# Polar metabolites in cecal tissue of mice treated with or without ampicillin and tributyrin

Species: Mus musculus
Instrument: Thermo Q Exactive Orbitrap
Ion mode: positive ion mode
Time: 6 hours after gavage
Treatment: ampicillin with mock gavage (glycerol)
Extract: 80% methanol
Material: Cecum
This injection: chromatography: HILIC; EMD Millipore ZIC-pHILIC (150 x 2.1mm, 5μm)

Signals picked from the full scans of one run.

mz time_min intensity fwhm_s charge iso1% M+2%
208.060 11.82 1.2e5 14 - - -
312.111 11.82 1.2e5 27 - - -
95.060 11.82 1.2e5 72 - - -
113.071 11.82 1.1e5 12 - - -
211.105 11.82 9.7e4 10 - - -
158.081 11.82 9.5e4 27 - - -
146.092 11.82 7.1e4 8 - - -
89.034 11.82 6.5e4 12 - - -
136.062 11.85 8.5e5 112 - - -
123.055 11.85 6.1e5 72 - - -
129.066 11.85 4.6e5 8 - - -
267.109 11.85 2.9e5 13 - - -
74.060 11.85 2.7e5 33 - - -
162.076 11.85 2.7e5 17 - - -
120.065 11.85 2.4e5 23 - - -
156.066 11.85 2.4e5 17 - - -
139.098 11.85 2.1e5 79 - - -
84.081 11.85 1.4e5 31 - - -
158.118 11.85 1.3e5 66 - - -
171.096 11.85 1.2e5 15 - - -
140.082 11.85 1.2e5 64 - - -
115.069 11.85 9.8e4 17 - - -
172.060 11.85 9.6e4 14 - - -
101.115 11.85 8.9e4 27 - - -
118.122 11.85 8.4e4 64 - - -
276.048 11.85 8.3e4 15 - - -
367.150 11.85 8.0e4 19 - - -
239.114 11.85 7.5e4 14 - - -
142.086 11.85 7.1e4 25 - - -
146.165 11.85 7.1e4 52 - - -
189.087 11.89 6.1e5 17 - - -
288.123 11.89 2.0e5 12 - - -
305.134 11.89 1.3e5 15 - - -
155.107 11.89 9.4e4 23 - - -
220.082 11.89 8.5e4 15 - - -
89.060 11.89 6.6e4 10 - - -
192.123 11.92 1.8e5 17 - - -
260.074 11.92 1.0e5 15 - - -
190.119 11.92 8.9e4 12 - - -
357.213 11.92 6.8e4 15 - - -
450.257 11.92 6.9e4 25 - - -
205.004 11.95 4.0e5 17 - - -
276.196 11.95 2.9e5 29 - - -
219.134 11.95 2.0e5 17 - - -
198.076 11.95 1.9e5 17 - - -
191.055 11.95 1.4e5 12 - - -
253.122 11.95 1.1e5 29 - - -
144.982 11.98 5.7e5 64 - - -
189.030 11.98 2.9e5 14 - - -
149.082 11.98 2.6e5 77 - - -
251.054 11.98 1.9e5 31 - - -
128.071 11.98 1.8e5 71 - - -
212.139 11.98 1.1e5 17 - - -
139.119 11.98 9.2e4 66 - - -
203.103 11.98 7.1e4 23 - - -
129.066 12.01 7.3e5 14 - - -
206.102 12.01 5.9e5 17 1 9 -
239.139 12.01 5.2e5 31 - - -
194.118 12.01 1.8e5 73 - - -
172.116 12.01 1.7e5 27 - - -
227.114 12.01 1.3e5 17 - - -
359.204 12.01 1.2e5 14 - - -
298.097 12.01 1.0e5 29 - - -
228.196 12.01 1.0e5 25 - - -
245.150 12.01 9.4e4 14 - - -
246.095 12.01 9.3e4 21 - - -
262.111 12.01 8.9e4 10 - - -
270.112 12.01 8.4e4 14 - - -
246.181 12.01 7.1e4 14 - - -
343.234 12.01 6.8e4 14 - - -
131.118 12.05 7.0e5 12 - - -
150.113 12.05 1.6e5 70 - - -
120.090 12.05 1.5e5 17 - - -
156.102 12.05 1.3e5 33 - - -
397.165 12.05 1.3e5 14 - - -
235.081 12.05 1.2e5 19 - - -
315.158 12.05 1.0e5 25 - - -
227.064 12.05 9.6e4 15 - - -
243.038 12.05 8.7e4 15 - - -
87.063 12.05 8.5e4 19 - - -
433.139 12.05 7.2e4 10 - - -
157.097 12.05 7.1e4 58 - - -
148.097 12.08 5.2e5 25 - - -
205.082 12.08 4.1e5 17 1 12 -
252.048 12.08 1.7e5 33 - - -
244.129 12.08 9.5e4 23 - - -
161.128 12.08 9.1e4 21 - - -
187.071 12.08 6.6e4 19 - - -
548.269 12.08 1.6e5 15 1 26 6
825.424 12.08 1.2e5 19 1 11 -
825.174 12.08 9.9e4 21 2 89 -
570.251 12.08 7.1e4 12 1 25 -
87.044 12.11 7.3e5 15 1 4 -
194.085 12.11 6.1e5 70 - - -
74.096 12.11 4.6e5 115 - - -
114.091 12.11 4.1e5 17 - - -
218.114 12.11 3.5e5 15 - - -
135.102 12.11 3.2e5 79 - - -
123.044 12.11 2.8e5 12 - - -
201.087 12.11 2.5e5 15 - - -
